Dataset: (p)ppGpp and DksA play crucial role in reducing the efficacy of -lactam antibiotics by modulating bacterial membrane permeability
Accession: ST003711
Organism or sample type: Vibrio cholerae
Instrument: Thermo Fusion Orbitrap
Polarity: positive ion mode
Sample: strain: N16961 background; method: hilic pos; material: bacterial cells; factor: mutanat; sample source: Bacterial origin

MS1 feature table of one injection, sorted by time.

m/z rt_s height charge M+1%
665.2416 374 3.5e4 - -
290.9643 374 3.3e4 - -
227.1139 374 3.2e4 - -
263.1061 374 3.0e4 - -
536.9575 374 2.4e4 - -
168.0655 374 2.4e4 - -
283.0692 374 2.1e4 - -
195.0053 374 1.6e4 - -
89.1075 374 1.6e4 - -
499.0014 374 1.6e4 - -
532.0827 374 1.5e4 - -
362.0012 374 1.5e4 - -
308.9363 374 1.1e4 - -
208.1332 374 8.6e3 - -
360.0691 376 7.6e4 - -
330.0698 376 6.9e4 - -
302.0636 376 6.3e4 - -
350.1269 376 5.4e4 - -
284.0530 376 3.8e4 - -
417.2457 376 1.8e4 - -
174.0873 376 1.5e4 - -
157.0972 376 1.3e4 - -
126.0550 376 1.0e4 - -
237.0159 378 7.7e4 - -
231.0972 378 7.6e4 - -
148.0427 378 6.6e4 - -
226.1550 378 4.3e4 - -
566.9680 378 4.0e4 - -
362.0151 378 3.6e4 - -
112.0506 378 3.4e4 - -
322.1245 378 3.4e4 - -
403.2301 378 3.3e4 - -
180.0865 378 3.0e4 - -
529.0123 378 3.0e4 - -
246.0374 378 2.7e4 - -
116.0108 378 2.4e4 - -
101.0711 378 2.4e4 - -
313.0296 378 2.2e4 - -
148.0735 378 2.1e4 - -
506.9470 378 2.1e4 - -
